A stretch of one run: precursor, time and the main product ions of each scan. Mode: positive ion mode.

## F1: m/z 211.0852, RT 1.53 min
105.0275[9]
114.0891[8]
138.0795[8]
140.0487[8]
142.0483[9]
143.0475[7]
144.0598[11]
156.0776[8]
166.0618[7]
167.0729[9]
168.0662[100]
169.0688[26]
179.0538[9]
181.0704[8]
182.0796[10]
183.0896[18]
184.0923[7]
195.0503[8]
196.0616[59]
197.0655[8]
198.0211[10]
211.0833[67]

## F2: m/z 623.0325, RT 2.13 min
113.0785[24]
162.0493[19]
163.0453[15]
177.0484[20]
184.9699[15]
200.0515[14]
207.0281[18]
331.2048[18]
337.0953[16]
381.9357[27]
391.9580[16]
393.9711[26]
426.2935[18]
428.9244[17]
439.3581[19]
442.0415[16]
540.0120[53]
542.0183[19]
559.0051[16]
579.2834[16]
588.0772[19]
623.0330[100]

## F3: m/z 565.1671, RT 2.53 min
112.0493[7]
136.0610[100]
137.0613[15]
144.0574[5]
152.0547[5]
171.0638[6]
216.0890[13]
216.1508[5]
217.0930[6]
235.0959[5]
245.0722[5]
247.0655[5]
283.2203[6]
331.1108[6]
332.0773[21]
337.1903[6]
340.1573[5]
355.2858[10]
374.9632[5]
412.0990[8]
415.2148[5]
452.1676[6]

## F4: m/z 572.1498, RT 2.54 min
110.0363[25]
136.0610[13]
138.0500[13]
146.0493[12]
152.0557[100]
152.0827[12]
153.0561[21]
173.0925[12]
187.0739[13]
207.0740[26]
225.0853[14]
235.0898[21]
242.1092[12]
258.1318[12]
313.1832[14]
327.2372[13]
343.0084[13]
375.0248[15]
390.0516[13]
451.9436[13]
457.0122[13]
526.1689[12]

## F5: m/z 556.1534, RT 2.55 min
112.0451[15]
129.1017[17]
136.0599[100]
137.0630[13]
143.0833[16]
152.0590[17]
200.9979[14]
204.0841[14]
208.0805[18]
231.0596[14]
234.0962[16]
250.1209[13]
292.0026[15]
296.1445[13]
341.0930[15]
344.8556[13]
345.1436[18]
427.1809[18]
430.1608[17]
447.1179[14]
460.7428[13]
554.2404[17]

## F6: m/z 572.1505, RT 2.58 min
110.0342[4]
112.0578[6]
126.0661[6]
127.0500[5]
135.0321[9]
143.0809[5]
152.0551[100]
152.0872[5]
153.0582[10]
183.1469[6]
199.1838[5]
207.0719[12]
225.0836[6]
240.9754[4]
284.0474[4]
287.1482[6]
343.1190[4]
348.0673[4]
363.1894[5]
422.7795[4]
441.0727[4]
472.2884[5]

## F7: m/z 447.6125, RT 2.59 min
92.0276[9]
112.0495[21]
126.0661[17]
127.0859[9]
129.1032[17]
136.0609[100]
152.0555[45]
153.0632[9]
162.0646[9]
171.0769[9]
176.9560[10]
193.0621[9]
216.0866[31]
232.0821[15]
255.1511[12]
272.1599[9]
284.1245[11]
332.0726[25]
333.0772[14]
344.1877[9]
396.1254[10]
420.0860[12]

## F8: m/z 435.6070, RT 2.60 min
112.0499[100]
113.0537[11]
120.0791[11]
136.0615[91]
138.0609[11]
143.0762[12]
152.0565[86]
162.0621[11]
170.0877[12]
171.0740[11]
187.1039[10]
206.0256[13]
216.0879[32]
217.0913[12]
224.0814[13]
232.0769[13]
233.1008[14]
261.0434[11]
290.0526[15]
313.1050[12]
363.2047[19]
367.9864[10]

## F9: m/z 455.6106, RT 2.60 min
119.0510[7]
126.0586[7]
127.0389[6]
135.0920[6]
136.0605[25]
152.0546[100]
161.0569[5]
216.0855[20]
232.0825[10]
233.0795[8]
254.0822[6]
265.0963[6]
268.1248[7]
286.1352[6]
300.1710[6]
315.1425[6]
320.1025[6]
326.6552[6]
332.0714[9]
361.1429[6]
372.1855[6]
392.2025[6]

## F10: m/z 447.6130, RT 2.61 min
112.0497[18]
120.0819[10]
126.0707[13]
135.0263[10]
136.0595[100]
152.0550[68]
153.0543[17]
158.0434[12]
187.0737[17]
197.1327[11]
213.0960[10]
215.1234[11]
216.0873[23]
218.9982[10]
226.1245[10]
245.0879[11]
268.1346[16]
297.1409[12]
303.0988[12]
323.1400[12]
373.1410[12]
378.9853[11]

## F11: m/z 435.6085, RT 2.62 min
112.0504[44]
136.0602[57]
137.0684[13]
151.9529[11]
152.0555[100]
159.0771[19]
166.0493[11]
169.0600[11]
171.0795[11]
176.0580[10]
207.0740[11]
216.0878[29]
217.0742[12]
231.0958[11]
232.0790[14]
238.1171[14]
332.0703[11]
335.0511[12]
364.9532[11]
379.0161[11]
408.0238[12]
412.1017[12]

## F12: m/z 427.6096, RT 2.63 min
94.0389[13]
103.0729[12]
112.0510[93]
113.0447[12]
126.0683[12]
129.1024[12]
132.1027[16]
134.0335[12]
136.0605[100]
152.0583[20]
181.0197[13]
216.0880[20]
234.1672[12]
240.1398[13]
255.1543[11]
265.1513[11]
299.0663[12]
331.2203[13]
332.0668[20]
342.2394[11]
354.2100[12]
384.8553[13]

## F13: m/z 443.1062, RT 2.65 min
126.0648[15]
136.0607[65]
137.0653[10]
152.0552[100]
161.0581[9]
183.0741[9]
213.0900[11]
216.0881[19]
217.0867[10]
218.0899[9]
231.1048[9]
257.1968[9]
271.0066[10]
286.0745[9]
295.1906[9]
332.0757[10]
354.2136[10]
385.0853[10]
399.2332[9]
413.1029[9]
413.2281[10]
419.7518[10]

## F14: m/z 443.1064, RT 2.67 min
112.0482[16]
119.0335[11]
126.0540[10]
129.0723[13]
129.1015[17]
132.0843[12]
136.0611[37]
137.0653[11]
144.0788[11]
145.0492[11]
148.0573[11]
152.0555[100]
153.0543[23]
159.0799[11]
222.1244[13]
329.6653[11]
331.1360[10]
332.0709[15]
352.1176[14]
359.1241[11]
393.0489[13]
425.0671[16]

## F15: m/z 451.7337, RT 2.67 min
127.0511[15]
129.1005[16]
134.0265[15]
136.0315[15]
136.0611[34]
145.1019[18]
152.0545[100]
153.0586[26]
171.0751[19]
173.0794[24]
184.1489[17]
187.1065[16]
235.0226[16]
237.0720[17]
244.1351[19]
314.1266[15]
363.0452[16]
369.1385[16]
380.8796[20]
400.1353[18]
411.4196[17]
421.1702[15]

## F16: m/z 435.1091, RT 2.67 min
109.0978[13]
110.0717[14]
110.0946[13]
112.0514[25]
116.0358[13]
120.0441[13]
126.0675[15]
131.0810[13]
136.0595[100]
141.0620[14]
144.0669[16]
171.1261[14]
173.1056[17]
202.0556[14]
216.0863[20]
226.0876[26]
229.1385[16]
268.1354[20]
314.0597[13]
321.1950[14]
356.7096[14]
423.2207[13]

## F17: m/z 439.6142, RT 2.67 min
125.1369[17]
126.0625[15]
135.0292[16]
136.0628[25]
138.0514[16]
145.0516[16]
152.0558[100]
161.0621[40]
171.0793[28]
216.0867[23]
230.1077[16]
231.0926[16]
248.0531[16]
249.2192[16]
268.1281[16]
283.1399[18]
292.0703[15]
301.1669[17]
312.0759[18]
347.7074[16]
388.6864[18]
402.1260[16]

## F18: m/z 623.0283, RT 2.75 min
119.0899[32]
126.0521[24]
138.0515[33]
144.0648[25]
168.0533[25]
187.1072[31]
192.0689[25]
206.1281[22]
249.1105[26]
276.1226[22]
282.1440[23]
333.1504[48]
343.1519[22]
357.1791[22]
379.2249[28]
380.1692[59]
397.2179[27]
415.9708[31]
468.2487[23]
540.0087[35]
558.0204[26]
623.0315[100]

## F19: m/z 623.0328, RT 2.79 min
109.0283[41]
138.0561[28]
144.0645[25]
171.1105[27]
189.0885[39]
192.0798[21]
245.1125[22]
254.9267[27]
300.1087[22]
302.1336[24]
379.1690[26]
386.1821[28]
421.0722[25]
459.7700[25]
468.0551[22]
497.5667[24]
507.2089[23]
540.0129[55]
542.0090[24]
544.1075[24]
558.0043[26]
623.0283[100]

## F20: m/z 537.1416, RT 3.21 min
110.0760[15]
161.0312[15]
164.9216[16]
205.0152[78]
206.0170[22]
213.1192[15]
219.0187[15]
223.0254[100]
223.0625[15]
224.0318[24]
241.0348[46]
242.0381[13]
243.0474[14]
272.9279[16]
355.1198[17]
359.0077[15]
371.0811[79]
372.0811[22]
386.9720[14]
389.0912[14]
393.3055[14]
441.2899[14]

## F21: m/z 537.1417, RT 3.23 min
107.0520[7]
205.0153[61]
205.0936[8]
215.0709[9]
223.0257[100]
224.0278[19]
233.1159[11]
241.0327[62]
241.0885[12]
242.0401[10]
245.0350[9]
259.0486[8]
277.0585[7]
279.0706[8]
342.1402[8]
356.1024[9]
371.0799[51]
372.0764[13]
373.0872[8]
383.1297[8]
389.0864[21]
432.9939[8]

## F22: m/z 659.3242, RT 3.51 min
126.0519[19]
129.1036[11]
138.0656[12]
144.0646[11]
199.1798[21]
218.1253[11]
228.1108[11]
229.1101[19]
231.0961[100]
232.1020[26]
270.1583[11]
298.1403[25]
299.1380[14]
316.1469[47]
344.1763[25]
365.2139[13]
383.2243[23]
401.2398[28]
411.2299[29]
429.2302[44]
430.2361[14]
522.7366[11]

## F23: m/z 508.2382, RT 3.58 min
115.0474[19]
118.0876[21]
120.0793[100]
121.0818[30]
129.0994[19]
157.0574[18]
165.1003[17]
171.1131[18]
185.0571[24]
202.0807[27]
229.1178[23]
230.0771[25]
242.1462[16]
263.0989[25]
285.1270[18]
298.1351[20]
326.1462[20]
359.1369[18]
373.1849[19]
377.1511[19]
378.1220[17]
395.1587[19]

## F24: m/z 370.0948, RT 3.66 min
110.0688[22]
118.0639[12]
120.0777[24]
131.0182[19]
132.9953[13]
139.1022[13]
148.0502[14]
151.0255[16]
157.0153[12]
161.9963[24]
175.0042[31]
193.0168[20]
194.0148[20]
211.0263[100]
228.9934[12]
229.0363[34]
230.0442[18]
250.0234[14]
252.0544[20]
253.0428[13]
274.0225[12]
291.2115[12]

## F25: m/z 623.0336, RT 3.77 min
116.0637[50]
132.1026[50]
135.1104[50]
159.0695[46]
209.0841[49]
220.1911[74]
224.8855[54]
248.9808[63]
272.1663[45]
284.2785[47]
296.1717[50]
317.0933[44]
318.9261[47]
407.8791[46]
414.9677[44]
417.9860[48]
460.0558[43]
462.2458[44]
471.8908[44]
486.1352[47]
487.1482[48]
540.0124[100]

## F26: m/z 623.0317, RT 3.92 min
152.0582[47]
201.1272[47]
219.1658[47]
227.9185[47]
230.1508[46]
233.1644[49]
262.8837[50]
273.8679[45]
291.9413[42]
320.1272[44]
332.9837[48]
342.1217[42]
352.0880[43]
355.1159[46]
393.2147[49]
398.8084[47]
410.8676[42]
448.8260[47]
459.8769[40]
540.0087[91]
540.1735[44]
623.0250[100]

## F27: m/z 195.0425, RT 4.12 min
97.9683[6]
98.0046[4]
98.0538[4]
103.0527[7]
104.0515[4]
107.0541[5]
115.9738[4]
117.0577[16]
118.0639[5]
129.9592[5]
130.0639[100]
131.0151[3]
131.0685[19]
132.0797[17]
143.0523[3]
151.0793[3]
161.0299[4]
169.0780[4]
176.0692[9]
186.0449[3]
188.0346[5]
193.1118[5]

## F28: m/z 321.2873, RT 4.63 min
97.0115[8]
97.1055[9]
105.0664[10]
108.0789[10]
112.1147[8]
128.0650[9]
130.0682[9]
142.0035[9]
175.0731[9]
177.0646[10]
188.0843[12]
210.8993[9]
217.1579[21]
219.0543[9]
229.0367[10]
233.1879[100]
234.1949[9]
241.0436[9]
245.1006[9]
259.0497[10]
263.1324[9]
286.1153[10]

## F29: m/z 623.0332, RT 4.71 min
110.0739[53]
116.0702[41]
145.0589[36]
156.0529[48]
157.0677[39]
199.1839[42]
211.1301[37]
246.9369[44]
246.9806[44]
270.9478[42]
322.9327[42]
386.2216[36]
394.9710[35]
396.0305[39]
427.7070[52]
473.2005[37]
477.9867[77]
498.2859[40]
539.9976[64]
558.0067[56]
616.3312[43]
623.0297[100]

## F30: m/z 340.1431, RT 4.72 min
92.0887[5]
105.0683[5]
113.0574[5]
153.0614[7]
162.0367[5]
166.9985[6]
195.0886[6]
196.1402[4]
207.1312[5]
209.0731[6]
211.0853[5]
214.1098[5]
223.0835[100]
224.0885[21]
241.1266[6]
244.0867[5]
308.1189[5]
325.1207[6]
326.1359[5]
327.1299[5]
329.1099[6]
340.1425[11]

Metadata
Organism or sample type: Homo sapiens
Acquired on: maXis
Run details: clinical group: cystic fibrosis; material: cystic fibrosis sputum; dose: pH 7.5; treatment: culture in medium at set pH
Study: WinCF pH Experiment Dec 2015
